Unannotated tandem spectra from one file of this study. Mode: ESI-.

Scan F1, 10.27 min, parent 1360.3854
96.9699/22
124.0556/19
191.8927/22
281.2498/39
300.8638/45
318.8772/81
336.8883/100
428.3211/21
438.2467/22
505.2029/24
645.4058/26
728.5651/26
758.7056/30
950.4684/34
968.4815/35

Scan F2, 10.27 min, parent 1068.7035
78.9587/45
96.9697/100
147.8548/4
211.1314/4
281.2504/4
282.2518/4
431.0860/4
465.5208/4
467.4429/4
534.8162/5
637.4957/4

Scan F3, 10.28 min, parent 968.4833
78.9588/11
96.9697/40
176.9358/6
198.9179/7
216.9290/7
281.2487/100
576.8084/6
728.5677/18

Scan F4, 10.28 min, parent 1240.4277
96.9702/17
99.8910/12
198.9174/22
216.9285/80
281.2484/57
314.9068/51
347.1727/18
421.6567/18
422.0350/16
848.5297/100
1048.1273/17

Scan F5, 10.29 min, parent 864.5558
119.9601/12
305.2503/23
319.2653/100
336.1652/13
382.4184/15
475.8982/15
614.9620/15
766.5751/22
782.9570/16

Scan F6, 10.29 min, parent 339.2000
144.8382/3
154.8452/2
267.0265/2
291.7833/2
339.2000/100

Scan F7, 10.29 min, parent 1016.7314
101.0242/46
176.9133/48
179.1574/43
259.7492/53
352.8890/45
429.2659/50
697.1575/46
910.7508/57
970.7313/100

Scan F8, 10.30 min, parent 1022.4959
96.9695/41
281.2501/49
385.0138/28
538.6122/32
728.5600/100
971.6878/30

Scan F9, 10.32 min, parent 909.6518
78.9589/25
96.9696/100
108.0418/1
168.0430/3
179.1463/1
203.0108/2
203.9886/2
347.0455/1
355.7698/1
476.4267/2
587.5312/2
635.6066/2
797.6622/13
896.6277/2

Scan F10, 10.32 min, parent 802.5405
127.1600/5
139.0355/5
255.2328/100
334.1591/6
696.7293/6
704.5582/23
778.4443/6

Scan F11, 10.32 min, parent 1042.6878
78.9588/44
96.9696/100
321.8186/3
396.8072/3

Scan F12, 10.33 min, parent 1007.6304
78.9588/30
96.9696/100
176.9356/4
194.9466/4
345.0797/2
382.2097/2
470.0329/2
797.6585/12
909.6516/18

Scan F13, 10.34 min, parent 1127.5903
78.9589/29
96.9697/70
198.9178/96
216.9286/100
375.9339/4
408.0265/4
565.0930/5
585.5107/4

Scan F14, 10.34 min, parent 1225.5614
96.9695/42
171.9914/3
176.9354/7
198.9178/71
216.9285/100
220.1423/4
261.1159/4
348.3589/4
543.1111/4
551.4980/4
675.6987/4
684.2802/4
909.6523/5
970.2536/5

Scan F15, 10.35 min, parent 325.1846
78.9914/1
84.9437/1
183.0126/2
240.8488/1
325.1847/100

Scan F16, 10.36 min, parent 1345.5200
96.9696/18
198.9184/11
216.9283/45
230.1852/9
300.8658/76
318.8760/100
336.8871/62
436.1957/11
614.2685/11
711.3172/11
1058.1752/12
1282.5282/11

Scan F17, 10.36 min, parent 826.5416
57.9251/1
78.9587/2
182.0510/2
277.1665/2
281.2490/100
309.2804/5
317.8815/2
464.3138/9
618.6369/2
728.5562/30
759.8567/2
764.5341/2
779.8099/2

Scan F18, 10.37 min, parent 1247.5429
96.9694/19
198.9178/20
216.9284/53
300.8662/95
318.8780/100
336.8875/52
448.8069/10
495.5819/10
540.9905/14
541.8387/12

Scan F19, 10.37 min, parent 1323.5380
96.9697/34
166.9192/8
198.9182/46
216.9289/100
314.9054/13

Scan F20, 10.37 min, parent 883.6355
78.9588/27
96.9696/100
114.8963/2
161.8586/2
475.3452/2
530.3869/2
736.0854/2
771.6432/11
883.6391/2

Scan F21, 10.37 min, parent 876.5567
88.8822/4
331.2644/100
464.3153/9
630.6151/6
752.1879/5
778.5806/24

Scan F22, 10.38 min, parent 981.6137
76.9564/2
78.9588/32
96.9696/100
176.9361/11
193.1907/3
194.9469/5
348.7828/3
354.7456/3
506.1942/3
542.1445/2
617.5245/3
661.8041/3
771.6370/17
883.6403/17

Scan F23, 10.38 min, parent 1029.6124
96.9694/74
198.9185/100
203.1504/13
216.9286/55
234.1938/15
363.3571/16
908.7980/18

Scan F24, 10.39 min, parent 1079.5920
78.9587/60
96.9697/100
101.0605/4
176.9368/7
771.6396/23
778.7514/6
883.6334/66
1027.4501/7

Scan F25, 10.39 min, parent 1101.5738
78.9587/23
96.9696/66
198.9182/91
216.9287/100
314.9040/6
383.3697/6
464.3040/6
687.6078/7
799.0614/6
868.0968/7
1090.9211/6

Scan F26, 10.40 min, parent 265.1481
71.9330/1
96.9602/29
265.1482/100

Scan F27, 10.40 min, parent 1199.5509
96.9698/37
116.9388/4
198.9184/62
216.9285/100
333.6689/5
549.3748/4
791.4702/5
1155.8540/5

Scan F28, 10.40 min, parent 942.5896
78.9589/13
113.0443/8
152.9958/47
203.9012/10
208.9784/10
240.0420/10
260.8422/11
281.2497/23
321.2092/10
339.3278/100
363.1005/11
475.3177/18
493.3262/14
610.7264/12
757.5762/52
844.6020/22

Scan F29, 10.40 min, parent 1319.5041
96.9697/14
153.9155/9
216.9283/23
260.9597/11
300.8664/72
315.2883/11
318.8770/100
336.8873/72
420.7729/10
434.6768/11
496.6762/12
521.9859/14
523.9656/11
594.4384/14
603.2012/13
953.2971/13
1201.0515/13
1287.5756/13

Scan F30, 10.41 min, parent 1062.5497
78.9124/16
121.9122/15
281.2484/18
339.3266/51
475.3124/17
592.5245/17
737.9326/18
757.5828/23
781.8109/17
866.6001/100
931.0870/16

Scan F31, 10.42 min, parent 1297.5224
96.9697/13
102.8789/10
198.9181/55
216.9086/13
216.9283/100

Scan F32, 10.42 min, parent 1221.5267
96.9693/22
147.0100/13
216.9286/50
300.8660/77
318.8776/100
336.8880/28
393.7007/12
528.6608/14
620.2320/14
1188.2697/16

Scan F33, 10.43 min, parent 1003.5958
73.9601/13
78.9590/14
96.9698/61
181.0442/13
198.9177/100
216.9288/67
286.9361/15
439.7633/15
607.5206/15
737.1059/14
801.9805/14
901.4326/18
915.5729/14

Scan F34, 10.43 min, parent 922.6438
72.9585/8
78.9587/20
96.9696/100
101.0432/8
221.9710/8
365.8994/9
429.9218/10
567.1155/8
745.1456/10
889.8180/11

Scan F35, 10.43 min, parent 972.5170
96.9697/9
97.0444/6
307.2639/100
605.7968/6
626.2226/9
626.6703/6
754.5761/36
874.5399/23

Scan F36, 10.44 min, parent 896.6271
69.0667/4
78.9587/24
84.0715/5
88.9713/4
96.9698/100
116.9684/5
134.9002/5
138.8922/5
391.3566/6
498.9829/5
858.7304/7

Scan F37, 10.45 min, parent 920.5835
96.9695/10
198.0113/8
305.2491/100
325.9330/8
337.3112/45
406.0360/10
483.1380/8
500.1959/9
553.2980/9
822.5992/30

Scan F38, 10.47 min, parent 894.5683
80.0420/4
88.0620/4
129.9991/4
158.8645/5
186.2205/5
305.2492/100
311.2955/29
367.3576/5
491.8353/4
554.6250/5
579.3590/6
583.7389/5
796.5876/28

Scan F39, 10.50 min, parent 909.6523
65.9882/3
78.9588/24
96.9696/100
160.1356/3
209.7854/4
301.7272/3
708.7245/4
797.6558/19

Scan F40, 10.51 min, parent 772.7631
73.0265/11
96.9696/30
142.0702/16
312.3517/14
424.7963/31
442.8053/67
460.8157/100
478.8287/62
558.7851/22

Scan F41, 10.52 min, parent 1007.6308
78.9588/43
96.9696/100
130.8666/6
306.8540/7
375.1726/8
498.8732/8
579.5198/9
797.6562/12
909.6451/26

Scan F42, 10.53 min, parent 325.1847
183.0116/1
207.0572/1
214.9362/1
295.1311/1
325.1845/100

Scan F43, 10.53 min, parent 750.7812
78.9588/8
96.9694/33
176.9369/12
194.9467/19
216.9289/14
323.1183/8
357.6556/9
402.8136/16
420.8253/51
438.8363/34
456.8474/100
654.7680/9

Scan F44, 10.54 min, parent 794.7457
96.9697/51
99.0639/45
109.0665/52
117.0721/48
159.0983/47
242.1376/53
316.9955/60
424.7969/60
526.7443/64
544.7551/100
587.6638/57
768.6707/61

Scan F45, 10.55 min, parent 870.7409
78.9588/52
96.9697/10
152.9955/100
165.9843/11
281.2484/18
309.2797/41
327.9368/14
339.3242/21
365.3433/93
442.8075/22
460.8179/24
478.8249/19
501.3354/24
576.8068/17
772.5938/18
783.5908/26

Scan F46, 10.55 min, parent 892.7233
246.0193/59
336.7386/53
338.9541/50
390.9940/71
526.7477/70
598.7880/100

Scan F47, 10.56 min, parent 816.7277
60.7153/73
69.5004/70
72.7026/66
79.6537/77
84.5822/67
89.5245/72
90.8167/100
103.4607/76
108.1219/76
110.2644/82
146.5540/83
280.1118/81

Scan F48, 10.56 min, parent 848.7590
87.8816/20
96.9693/25
141.1000/15
155.0933/20
191.8303/17
194.9458/35
305.2487/27
346.2939/22
420.8250/23
438.8339/23
456.8464/100
540.4769/23
774.0389/18

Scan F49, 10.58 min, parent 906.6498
78.9588/29
86.9008/1
96.9696/100
184.0958/1
263.7084/1
298.0485/2
305.8727/1
505.1248/1
745.6876/1
866.3680/2

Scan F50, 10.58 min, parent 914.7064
69.9457/76
92.9134/83
96.0990/72
239.9025/92
357.7197/100

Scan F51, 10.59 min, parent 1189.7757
97.9678/2
123.0668/3
152.9959/100
160.8313/2
171.0054/3
279.2326/39
281.2485/42
376.2937/3
405.8295/3
415.2255/11
417.2393/3
433.2346/4
435.2514/32
447.9784/2
462.0813/3
697.4835/17
742.2388/3
1189.7661/31

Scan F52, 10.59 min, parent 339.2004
96.9697/3
183.0119/4
236.2864/2
292.3633/2
339.2003/100

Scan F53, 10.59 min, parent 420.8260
68.9085/17
80.9649/100
106.9127/21
220.1085/22

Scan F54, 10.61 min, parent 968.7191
96.9694/69
161.8186/58
248.8245/53
317.7415/63
318.9119/63
442.8064/64
576.8063/100

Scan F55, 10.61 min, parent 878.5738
305.2495/3
333.2804/100
337.8510/2
446.3038/3
464.3146/7
693.7765/2
780.5957/22

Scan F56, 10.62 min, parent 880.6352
63.0362/1
78.9588/29
96.9696/100
99.0320/1
333.2807/3
334.2833/7
335.2860/3
432.4212/1
688.5789/1
781.2133/1
782.5990/5

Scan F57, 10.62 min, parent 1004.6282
78.9587/31
96.9697/100
157.9962/7
176.9369/14
194.9469/15
543.3278/7
896.9179/9

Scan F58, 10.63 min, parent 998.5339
78.9586/8
90.9872/3
96.9696/22
198.9175/5
333.2803/100
375.1121/4
464.3170/13
670.8641/4
780.5938/41
900.5451/25

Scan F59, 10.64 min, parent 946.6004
96.9699/6
144.0408/7
272.9471/6
303.2338/100
328.1386/6
365.3439/43
456.8437/10
474.5101/6
540.6145/6
721.7856/6
848.6184/41

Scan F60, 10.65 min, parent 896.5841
96.9698/4
140.9193/3
281.2201/5
281.2490/100
305.8310/2
309.2821/4
337.3121/34
798.6037/32

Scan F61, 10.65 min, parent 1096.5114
96.9695/16
99.0164/7
128.9552/8
150.8064/8
156.0936/8
198.9184/17
216.9290/29
333.2803/100
522.8693/11
780.5930/35
900.5519/44

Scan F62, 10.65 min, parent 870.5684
78.9587/17
96.9691/5
152.9963/28
209.7968/4
279.2336/16
281.2487/100
309.2803/22
311.2954/32
339.3261/7
365.3421/6
367.3585/34
442.8081/5
460.8153/5
478.8309/5
503.3504/8
672.4601/5
682.9587/4
772.5889/32
783.5919/19

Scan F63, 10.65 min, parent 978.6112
78.9586/30
96.9696/100
124.1456/5
176.9359/47
194.9465/21
243.7723/5
434.4984/6
851.9047/6

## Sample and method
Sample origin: Homo sapiens
Mass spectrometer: Thermo Q Exactive Orbitrap
Preparation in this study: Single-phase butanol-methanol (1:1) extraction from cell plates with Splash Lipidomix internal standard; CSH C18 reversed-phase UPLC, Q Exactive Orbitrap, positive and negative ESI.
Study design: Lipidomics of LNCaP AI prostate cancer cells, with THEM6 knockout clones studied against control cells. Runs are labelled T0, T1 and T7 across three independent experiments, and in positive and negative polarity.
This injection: material: LNCaP AI cells; method: negative polarity, reversed-phase C18; strain: LNCaP AI; extract: butanol-methanol (1:1)
Project: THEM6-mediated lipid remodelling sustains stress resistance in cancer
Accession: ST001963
